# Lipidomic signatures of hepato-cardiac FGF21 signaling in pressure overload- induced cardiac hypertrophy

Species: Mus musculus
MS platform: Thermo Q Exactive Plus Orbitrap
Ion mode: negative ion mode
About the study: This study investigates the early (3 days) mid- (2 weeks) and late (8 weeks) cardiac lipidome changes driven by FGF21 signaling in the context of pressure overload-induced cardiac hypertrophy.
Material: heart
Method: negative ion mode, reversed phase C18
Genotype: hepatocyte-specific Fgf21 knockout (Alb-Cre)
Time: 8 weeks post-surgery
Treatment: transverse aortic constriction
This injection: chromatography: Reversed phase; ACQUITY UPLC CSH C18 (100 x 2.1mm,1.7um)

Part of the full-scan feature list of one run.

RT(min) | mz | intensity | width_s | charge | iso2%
13.22 | 349.013 | 7.4e4 | 24 | - | -
13.22 | 238.932 | 7.3e4 | 52 | - | -
13.22 | 255.026 | 7.0e4 | 14 | - | -
13.22 | 591.028 | 6.5e4 | 17 | - | -
13.22 | 269.003 | 6.3e4 | 31 | - | -
13.22 | 591.047 | 6.3e4 | 30 | - | -
13.24 | 844.644 | 1.5e5 | 7 | - | -
13.24 | 210.848 | 1.1e5 | 7 | - | -
13.24 | 415.022 | 9.7e4 | 22 | - | -
13.24 | 191.082 | 8.3e4 | 15 | - | -
13.24 | 533.043 | 8.0e4 | 16 | - | -
13.24 | 611.034 | 7.9e4 | 51 | - | -
13.24 | 409.031 | 7.7e4 | 10 | - | -
13.24 | 485.025 | 7.5e4 | 37 | - | -
13.24 | 319.002 | 7.4e4 | 118 | - | -
13.24 | 230.987 | 7.1e4 | 21 | - | -
13.24 | 169.007 | 6.9e4 | 57 | - | -
13.24 | 551.033 | 6.8e4 | 89 | - | -
13.24 | 774.546 | 6.5e4 | 18 | - | -
13.24 | 401.043 | 6.3e4 | 17 | - | -
13.24 | 499.041 | 6.3e4 | 23 | - | -
13.24 | 683.055 | 6.2e4 | 8 | - | -
13.24 | 417.000 | 5.9e4 | 8 | - | -
13.25 | 152.996 | 7.9e4 | 128 | - | -
13.25 | 385.031 | 6.5e4 | 19 | - | -
13.25 | 649.032 | 6.1e4 | 9 | - | -
13.25 | 431.016 | 6.1e4 | 5 | - | -
13.25 | 431.033 | 6.1e4 | 14 | - | -
13.25 | 645.057 | 5.8e4 | 7 | - | -
13.25 | 585.057 | 5.7e4 | 19 | - | -
13.26 | 748.613 | 9.1e4 | 14 | - | -
13.26 | 381.020 | 7.0e4 | 9 | - | -
13.26 | 615.046 | 6.7e4 | 44 | - | -
13.26 | 353.005 | 6.6e4 | 21 | - | -
13.26 | 289.011 | 6.2e4 | 12 | - | -
13.26 | 513.036 | 6.0e4 | 6 | - | -
13.26 | 242.176 | 5.9e4 | 21 | - | -
13.26 | 565.049 | 5.8e4 | 59 | - | -
13.28 | 210.848 | 2.2e5 | 9 | - | -
13.28 | 176.858 | 1.9e5 | 7 | - | -
13.28 | 877.630 | 1.5e5 | 7 | 1 | -
13.28 | 218.129 | 1.3e5 | 18 | - | -
13.28 | 337.030 | 1.1e5 | 22 | - | -
13.28 | 383.016 | 1.0e5 | 25 | - | -
13.28 | 543.047 | 9.2e4 | 33 | - | -
13.28 | 369.000 | 8.8e4 | 57 | - | -
13.28 | 419.033 | 8.6e4 | 41 | - | -
13.28 | 356.999 | 7.9e4 | 73 | - | -
13.28 | 154.991 | 7.6e4 | 51 | - | -
13.28 | 182.986 | 7.6e4 | 49 | - | -
13.28 | 445.032 | 6.9e4 | 41 | - | -
13.28 | 681.038 | 6.8e4 | 7 | - | -
13.28 | 152.885 | 6.8e4 | 29 | - | -
13.28 | 851.614 | 6.6e4 | 7 | - | -
13.28 | 268.986 | 6.5e4 | 12 | - | -
13.28 | 166.890 | 6.2e4 | 37 | - | -
13.28 | 515.015 | 6.1e4 | 9 | - | -
13.28 | 232.984 | 6.0e4 | 32 | - | -
13.28 | 629.025 | 5.7e4 | 16 | - | -
13.28 | 427.021 | 5.7e4 | 33 | - | -
13.29 | 178.858 | 3.5e5 | 23 | - | -
13.29 | 854.503 | 1.0e5 | 4 | - | -
13.29 | 273.017 | 1.0e5 | 43 | - | -
13.29 | 245.004 | 8.6e4 | 54 | - | -
13.29 | 208.848 | 8.5e4 | 48 | - | -
13.29 | 903.507 | 8.4e4 | 3 | - | -
13.29 | 559.041 | 7.6e4 | 55 | - | -
13.29 | 207.004 | 7.4e4 | 25 | - | -
13.29 | 212.845 | 6.6e4 | 9 | - | -
13.29 | 331.003 | 6.6e4 | 29 | - | -
13.29 | 547.058 | 6.5e4 | 11 | - | -
13.29 | 571.041 | 6.3e4 | 16 | - | -
13.29 | 573.037 | 6.1e4 | 19 | - | -
13.29 | 573.057 | 6.0e4 | 14 | - | -
13.31 | 806.608 | 3.4e5 | 4 | 1 | -
13.31 | 816.593 | 1.3e5 | 4 | - | -
13.31 | 872.618 | 1.2e5 | 4 | - | -
13.31 | 387.027 | 1.0e5 | 57 | - | -
13.31 | 321.018 | 6.4e4 | 71 | - | -
13.32 | 212.997 | 8.2e4 | 9 | - | -
13.32 | 689.063 | 6.4e4 | 11 | - | -
13.33 | 846.603 | 3.7e5 | 4 | 1 | -
13.33 | 1187.752 | 1.6e5 | 7 | 1 | -
13.35 | 295.001 | 7.0e4 | 40 | - | -
13.37 | 628.545 | 1.5e5 | 4 | - | -
13.37 | 209.004 | 7.8e4 | 86 | - | -
13.37 | 289.012 | 7.5e4 | 37 | - | -
13.38 | 218.877 | 1.2e5 | 4 | - | -
13.38 | 910.656 | 7.1e4 | 5 | - | -
13.39 | 199.850 | 3.0e5 | 14 | - | -
13.39 | 274.996 | 6.3e4 | 33 | - | -
13.39 | 303.007 | 5.9e4 | 47 | - | -
13.41 | 804.593 | 2.6e5 | 4 | 1 | -
13.41 | 871.664 | 2.4e5 | 4 | - | -
13.41 | 176.858 | 1.2e5 | 11 | - | -
13.41 | 726.582 | 8.4e4 | 9 | - | -
13.41 | 302.865 | 5.7e4 | 8 | - | -
13.43 | 177.907 | 7.6e4 | 45 | - | -
13.43 | 197.807 | 6.0e4 | 6 | - | -
13.43 | 190.086 | 5.8e4 | 4 | - | -
13.44 | 798.603 | 2.8e5 | 5 | 1 | -
13.44 | 942.636 | 2.5e5 | 4 | 1 | -
13.46 | 912.672 | 1.5e5 | 6 | 1 | -
13.46 | 389.006 | 6.4e4 | 47 | - | -
13.46 | 505.012 | 6.0e4 | 14 | - | -
13.46 | 633.038 | 5.9e4 | 50 | - | -
13.47 | 1383.874 | 2.4e5 | 3 | - | -
13.47 | 778.566 | 2.2e5 | 3 | - | -
13.47 | 164.888 | 1.4e5 | 304 | - | -
13.47 | 850.667 | 1.1e5 | 5 | - | -
13.47 | 308.998 | 7.8e4 | 77 | - | -
13.47 | 569.024 | 7.4e4 | 102 | - | -
13.47 | 827.599 | 6.8e4 | 7 | - | -
13.47 | 202.856 | 6.4e4 | 32 | - | -
13.47 | 252.990 | 6.3e4 | 8 | - | -
13.47 | 641.045 | 5.9e4 | 20 | - | -
13.48 | 848.619 | 3.0e5 | 4 | 1 | -
13.48 | 886.655 | 2.9e5 | 6 | 1 | 20
13.48 | 293.180 | 1.3e5 | 51 | - | -
13.48 | 192.855 | 9.9e4 | 12 | - | -
13.48 | 197.851 | 9.3e4 | 11 | - | -
13.48 | 173.881 | 8.2e4 | 14 | - | -
13.48 | 195.854 | 7.8e4 | 9 | - | -
13.48 | 659.036 | 6.9e4 | 9 | - | -
13.48 | 279.006 | 6.5e4 | 53 | - | -
13.49 | 242.906 | 3.6e5 | 87 | - | -
13.49 | 171.884 | 2.9e5 | 11 | - | -
13.49 | 218.877 | 1.3e5 | 11 | - | -
13.49 | 451.039 | 7.6e4 | 90 | - | -
13.51 | 822.603 | 3.5e5 | 4 | 1 | -
13.51 | 907.695 | 1.2e5 | 5 | - | -
13.51 | 713.621 | 9.6e4 | 12 | 1 | -
13.52 | 315.008 | 6.1e4 | 31 | - | -
13.54 | 785.644 | 1.4e5 | 8 | 1 | -
13.54 | 723.536 | 9.4e4 | 13 | - | -
13.54 | 257.005 | 8.5e4 | 102 | - | -
13.54 | 1046.864 | 6.5e4 | 13 | - | -
13.54 | 601.031 | 6.3e4 | 49 | - | -
13.54 | 205.009 | 6.2e4 | 12 | - | -
13.55 | 835.648 | 3.2e5 | 6 | 1 | -
13.55 | 877.703 | 1.9e5 | 5 | 1 | -
13.55 | 1141.844 | 1.9e5 | 9 | 1 | 33
13.55 | 994.607 | 1.8e5 | 6 | 1 | -
13.55 | 913.664 | 1.3e5 | 5 | 1 | -
13.55 | 993.607 | 1.1e5 | 5 | - | -
13.55 | 726.640 | 8.3e4 | 11 | - | -
13.55 | 349.013 | 6.7e4 | 18 | - | -
13.55 | 557.025 | 6.4e4 | 5 | - | -
13.55 | 515.015 | 5.9e4 | 23 | - | -
13.55 | 840.623 | 5.9e4 | 4 | - | -
13.55 | 639.029 | 5.7e4 | 40 | - | -
13.55 | 637.032 | 5.7e4 | 11 | - | -
13.57 | 654.580 | 1.3e5 | 11 | - | -
13.57 | 218.988 | 1.3e5 | 40 | - | -
13.57 | 212.997 | 6.8e4 | 13 | - | -
13.57 | 509.044 | 6.7e4 | 16 | - | -
13.57 | 277.011 | 6.5e4 | 20 | - | -
13.57 | 173.100 | 6.4e4 | 43 | - | -
13.57 | 367.020 | 6.1e4 | 102 | - | -
13.57 | 539.035 | 5.9e4 | 21 | - | -
13.58 | 637.590 | 2.8e5 | 10 | 1 | -
13.58 | 874.655 | 1.0e5 | 8 | 1 | -
13.58 | 861.595 | 9.0e4 | 6 | - | -
13.58 | 230.987 | 6.8e4 | 33 | - | -
13.58 | 621.038 | 6.5e4 | 77 | - | -
13.60 | 640.589 | 2.1e5 | 3 | - | -
13.60 | 652.589 | 1.6e5 | 3 | - | -
13.60 | 176.858 | 1.2e5 | 4 | - | -
13.60 | 799.607 | 8.7e4 | 3 | - | -
13.61 | 806.608 | 3.2e5 | 4 | 1 | -
13.61 | 218.877 | 1.3e5 | 7 | - | -
13.63 | 1024.739 | 1.2e5 | 7 | 1 | -
13.66 | 710.631 | 1.7e5 | 4 | - | -
13.66 | 727.622 | 6.5e4 | 3 | - | -
13.67 | 199.850 | 3.2e5 | 10 | - | -
13.67 | 176.858 | 1.3e5 | 3 | - | -
13.68 | 684.616 | 1.3e5 | 6 | - | -
13.68 | 195.854 | 1.1e5 | 13 | - | -
13.70 | 669.580 | 2.8e5 | 4 | - | -
13.70 | 201.858 | 2.1e5 | 83 | - | -
13.70 | 820.645 | 1.8e5 | 8 | 1 | -
13.70 | 786.603 | 1.2e5 | 5 | 1 | -
13.70 | 846.660 | 9.1e4 | 12 | 1 | -
13.70 | 247.899 | 8.8e4 | 19 | - | -
13.71 | 171.884 | 3.1e5 | 14 | - | -
13.71 | 808.624 | 1.1e5 | 3 | - | -
13.71 | 170.832 | 7.2e4 | 11 | - | -
13.73 | 219.875 | 1.7e5 | 14 | - | -
13.73 | 956.651 | 1.5e5 | 3 | - | -
13.73 | 197.851 | 1.3e5 | 13 | - | -
13.73 | 173.881 | 1.1e5 | 12 | - | -
13.73 | 685.619 | 9.4e4 | 5 | - | -
13.73 | 195.810 | 7.2e4 | 12 | - | -
13.73 | 593.044 | 7.2e4 | 80 | - | -
13.73 | 284.997 | 7.1e4 | 28 | - | -
13.73 | 701.606 | 6.8e4 | 5 | - | -
13.73 | 417.017 | 6.1e4 | 52 | - | -
13.73 | 381.020 | 5.8e4 | 4 | - | -
13.73 | 335.014 | 5.7e4 | 12 | - | -
13.74 | 859.664 | 2.2e5 | 3 | - | -
13.74 | 178.887 | 1.5e5 | 77 | - | -
13.74 | 218.877 | 1.5e5 | 16 | - | -
13.75 | 874.700 | 2.2e5 | 4 | 1 | -
13.75 | 832.625 | 1.2e5 | 5 | 1 | -
13.75 | 399.010 | 6.7e4 | 53 | - | -
13.75 | 221.024 | 6.4e4 | 29 | - | -
13.76 | 1050.755 | 6.7e4 | 11 | - | -
13.76 | 463.023 | 6.0e4 | 13 | - | -
13.78 | 695.595 | 3.1e5 | 4 | 1 | -
13.78 | 847.692 | 2.6e5 | 5 | 1 | -
13.78 | 806.608 | 1.5e5 | 4 | 1 | -
13.78 | 1018.743 | 1.3e5 | 5 | 1 | -
13.78 | 893.668 | 1.2e5 | 3 | - | -
13.78 | 900.671 | 6.7e4 | 4 | - | -
13.78 | 591.028 | 6.7e4 | 16 | - | -
13.78 | 177.888 | 6.0e4 | 32 | - | -
13.78 | 353.005 | 5.9e4 | 30 | - | -
13.79 | 199.850 | 2.9e5 | 4 | - | -
13.79 | 962.687 | 8.9e4 | 5 | 1 | -
13.79 | 545.026 | 6.1e4 | 54 | - | -
13.80 | 330.858 | 2.0e5 | 66 | - | -
13.80 | 212.997 | 6.9e4 | 11 | - | -
13.80 | 601.030 | 5.9e4 | 5 | - | -
13.82 | 885.708 | 1.2e5 | 6 | - | -
13.82 | 541.051 | 6.0e4 | 8 | - | -
13.82 | 599.035 | 5.8e4 | 35 | - | -
13.83 | 799.664 | 1.6e5 | 7 | - | -
13.83 | 839.620 | 1.2e5 | 7 | - | -
13.83 | 283.001 | 1.0e5 | 14 | - | -
13.83 | 367.004 | 7.0e4 | 39 | - | -
13.83 | 467.014 | 6.7e4 | 8 | - | -
13.83 | 413.026 | 6.7e4 | 21 | - | -
13.83 | 597.055 | 5.9e4 | 29 | - | -
13.83 | 276.992 | 5.9e4 | 32 | - | -
13.83 | 515.052 | 5.8e4 | 25 | - | -
13.83 | 274.996 | 5.8e4 | 38 | - | -
13.83 | 331.003 | 5.7e4 | 6 | - | -
13.85 | 849.664 | 3.3e5 | 5 | 1 | -
13.85 | 973.670 | 3.2e5 | 6 | 1 | 29
13.85 | 1008.622 | 2.0e5 | 5 | 1 | -
13.85 | 758.608 | 1.9e5 | 6 | 1 | -
13.85 | 927.680 | 1.4e5 | 6 | 1 | -
13.85 | 607.059 | 6.8e4 | 18 | - | -
13.85 | 301.012 | 6.5e4 | 46 | - | -
13.85 | 477.018 | 6.3e4 | 16 | - | -
13.85 | 861.594 | 6.3e4 | 10 | - | -
13.85 | 381.020 | 6.2e4 | 10 | - | -
13.85 | 349.013 | 5.7e4 | 12 | - | -
13.86 | 799.673 | 2.0e5 | 4 | 1 | -
13.86 | 808.624 | 1.8e5 | 4 | 1 | -
13.86 | 746.614 | 1.0e5 | 5 | - | -
13.86 | 1007.623 | 9.7e4 | 6 | - | -
13.86 | 695.505 | 6.3e4 | 8 | - | -
13.86 | 191.082 | 6.0e4 | 45 | - | -
13.88 | 862.655 | 1.0e5 | 7 | - | -
13.88 | 333.019 | 9.4e4 | 18 | - | -
13.88 | 160.973 | 7.0e4 | 67 | - | -
13.88 | 627.552 | 6.6e4 | 47 | - | -
13.88 | 214.098 | 6.0e4 | 42 | - | -
13.89 | 782.608 | 2.1e5 | 3 | - | -
13.89 | 749.589 | 1.8e5 | 3 | - | -
13.89 | 176.858 | 1.5e5 | 14 | - | -
13.89 | 888.671 | 1.4e5 | 11 | 1 | -
13.89 | 1100.770 | 1.3e5 | 4 | - | -
13.89 | 851.660 | 8.0e4 | 4 | - | -
13.89 | 295.001 | 6.6e4 | 8 | - | -
13.89 | 663.048 | 6.0e4 | 9 | - | -
13.89 | 565.012 | 5.7e4 | 26 | - | -
13.90 | 874.634 | 2.3e5 | 4 | 1 | -
13.90 | 461.044 | 6.1e4 | 8 | - | -
13.92 | 1000.739 | 2.7e5 | 5 | 1 | -
13.93 | 1026.755 | 1.5e5 | 5 | 1 | -
13.93 | 163.888 | 6.4e4 | 45 | - | -
13.96 | 682.592 | 2.4e5 | 3 | - | -
13.96 | 176.858 | 1.2e5 | 5 | - | -
13.96 | 698.631 | 7.0e4 | 5 | - | -
13.96 | 421.012 | 6.3e4 | 126 | - | -
13.96 | 326.184 | 6.0e4 | 6 | - | -
13.96 | 601.031 | 5.8e4 | 20 | - | -
13.98 | 1008.738 | 1.8e5 | 4 | - | -
13.98 | 210.848 | 1.8e5 | 9 | - | -
13.98 | 1007.733 | 1.7e5 | 4 | - | -
13.98 | 338.858 | 1.3e5 | 49 | - | -
13.98 | 233.930 | 1.3e5 | 80 | - | -
13.98 | 826.634 | 1.2e5 | 4 | - | -
13.98 | 187.097 | 6.6e4 | 28 | - | -
13.98 | 527.035 | 6.0e4 | 31 | - | -
13.99 | 780.582 | 3.6e5 | 3 | 1 | -
13.99 | 656.576 | 2.9e5 | 3 | - | -
13.99 | 218.877 | 1.5e5 | 7 | - | -
13.99 | 1012.875 | 7.7e4 | 3 | - | -
13.99 | 541.031 | 6.5e4 | 16 | - | -
14.01 | 176.858 | 1.5e5 | 9 | - | -
14.01 | 1076.769 | 1.1e5 | 5 | - | -
14.02 | 873.680 | 3.0e5 | 4 | - | -
14.02 | 800.619 | 1.9e5 | 7 | 1 | -
14.02 | 971.670 | 8.5e4 | 3 | - | -
14.03 | 289.012 | 6.7e4 | 20 | - | -
14.05 | 1052.770 | 2.7e5 | 5 | 1 | 27
14.06 | 850.634 | 2.3e5 | 5 | 1 | -
14.06 | 295.001 | 5.8e4 | 11 | - | -
14.07 | 914.687 | 2.5e5 | 7 | 1 | -
14.07 | 806.598 | 1.9e5 | 3 | 1 | -
14.08 | 746.615 | 1.1e5 | 22 | - | -
14.08 | 1057.750 | 9.9e4 | 4 | 1 | -
14.08 | 682.592 | 8.4e4 | 3 | - | -
14.08 | 221.024 | 6.1e4 | 26 | - | -
14.10 | 862.712 | 1.2e5 | 6 | - | -
14.10 | 284.997 | 6.0e4 | 6 | - | -
14.13 | 210.848 | 2.0e5 | 5 | - | -
14.13 | 238.932 | 7.8e4 | 83 | - | -
14.15 | 826.635 | 1.7e5 | 5 | 1 | -
14.15 | 984.744 | 1.6e5 | 5 | 1 | -
14.15 | 212.997 | 6.6e4 | 18 | - | -
14.16 | 177.888 | 6.2e4 | 52 | - | -
14.17 | 200.939 | 3.2e5 | 166 | - | -
14.17 | 242.823 | 2.5e5 | 54 | - | -
14.17 | 334.856 | 2.5e5 | 49 | - | -
14.17 | 694.636 | 1.8e5 | 3 | - | -
14.17 | 234.929 | 1.3e5 | 91 | - | -
14.17 | 230.931 | 1.2e5 | 91 | - | -
14.17 | 332.856 | 1.1e5 | 54 | - | -
14.17 | 890.698 | 7.1e4 | 7 | - | -
14.17 | 180.972 | 6.6e4 | 57 | - | -
14.17 | 327.192 | 6.4e4 | 6 | - | -
14.17 | 269.002 | 6.3e4 | 77 | - | -
14.17 | 723.536 | 6.3e4 | 13 | - | -
14.17 | 397.227 | 6.2e4 | 25 | - | -
14.19 | 203.940 | 3.3e5 | 91 | - | -
14.19 | 336.856 | 3.1e5 | 90 | - | -
14.19 | 668.621 | 2.3e5 | 4 | 1 | -
14.19 | 216.853 | 8.6e4 | 30 | - | -
14.19 | 247.824 | 8.3e4 | 88 | - | -
14.19 | 301.866 | 7.3e4 | 12 | - | -
14.19 | 623.054 | 6.9e4 | 5 | - | -
14.19 | 369.000 | 6.4e4 | 19 | - | -
14.19 | 178.977 | 5.8e4 | 15 | - | -
14.20 | 210.848 | 1.9e5 | 4 | - | -
14.20 | 433.012 | 8.0e4 | 84 | - | -
14.20 | 180.889 | 6.7e4 | 81 | - | -
14.21 | 1011.872 | 2.1e5 | 5 | 1 | 30
14.21 | 1028.863 | 1.5e5 | 5 | 1 | -
14.21 | 1126.852 | 1.1e5 | 4 | - | -
14.21 | 1125.850 | 9.4e4 | 5 | - | -
14.21 | 304.866 | 6.4e4 | 85 | - | -
14.21 | 353.216 | 6.0e4 | 24 | - | -
14.24 | 198.864 | 1.0e5 | 48 | - | -
14.24 | 706.636 | 8.7e4 | 4 | - | -
14.24 | 302.865 | 5.8e4 | 18 | - | -
14.24 | 729.637 | 5.7e4 | 4 | - | -
14.25 | 712.647 | 1.5e5 | 4 | - | -
14.25 | 210.848 | 1.4e5 | 3 | - | -
14.26 | 784.624 | 9.1e4 | 5 | 1 | -
14.27 | 794.598 | 2.2e5 | 3 | 1 | -
14.27 | 670.592 | 1.8e5 | 3 | - | -
14.27 | 172.889 | 9.7e4 | 83 | - | -
14.27 | 200.850 | 7.8e4 | 80 | - | -
14.27 | 413.026 | 6.1e4 | 7 | - | -
14.29 | 549.038 | 6.2e4 | 43 | - | -
14.29 | 445.012 | 5.8e4 | 12 | - | -
14.30 | 1310.123 | 1.2e5 | 6 | 1 | -
14.30 | 197.906 | 8.7e4 | 41 | - | -
14.30 | 152.910 | 7.0e4 | 40 | - | -
14.30 | 605.044 | 6.0e4 | 39 | - | -
14.30 | 435.028 | 5.8e4 | 34 | - | -
14.30 | 353.005 | 5.7e4 | 26 | - | -
14.31 | 197.851 | 2.6e5 | 19 | - | -
14.31 | 192.855 | 2.5e5 | 6 | - | -
14.31 | 195.854 | 2.5e5 | 10 | - | -
14.31 | 170.832 | 1.8e5 | 9 | - | -
14.31 | 210.848 | 1.8e5 | 10 | - | -
14.31 | 173.881 | 1.7e5 | 14 | - | -
14.31 | 258.901 | 1.7e5 | 47 | - | -
14.31 | 473.283 | 1.3e5 | 4 | - | -
14.31 | 153.867 | 1.2e5 | 5 | - | -
14.31 | 323.014 | 1.2e5 | 27 | - | -
14.31 | 172.829 | 1.1e5 | 6 | - | -
14.31 | 746.614 | 1.1e5 | 3 | - | -
14.31 | 291.007 | 1.0e5 | 105 | - | -
14.31 | 163.839 | 9.5e4 | 8 | - | -
14.31 | 155.864 | 9.4e4 | 5 | - | -
14.31 | 437.023 | 8.9e4 | 121 | - | -
14.31 | 369.036 | 8.5e4 | 34 | - | -
14.31 | 165.836 | 8.0e4 | 13 | - | -
14.31 | 222.874 | 7.6e4 | 9 | - | -
14.31 | 224.871 | 7.3e4 | 11 | - | -
14.31 | 1036.773 | 7.2e4 | 10 | - | -
14.31 | 207.113 | 7.1e4 | 17 | - | -
14.31 | 201.847 | 6.5e4 | 7 | - | -
14.31 | 537.018 | 6.4e4 | 10 | - | -
14.31 | 449.023 | 6.4e4 | 9 | - | -
14.31 | 220.872 | 6.0e4 | 27 | - | -
14.31 | 499.021 | 5.9e4 | 21 | - | -
14.33 | 199.850 | 3.4e5 | 42 | - | -
14.33 | 1054.786 | 2.1e5 | 6 | 1 | 34
14.33 | 637.589 | 2.1e5 | 4 | 1 | -
14.33 | 168.835 | 1.5e5 | 5 | - | -
14.33 | 249.892 | 1.4e5 | 42 | - | -
14.33 | 373.011 | 1.2e5 | 29 | - | -
14.33 | 219.832 | 1.1e5 | 7 | - | -
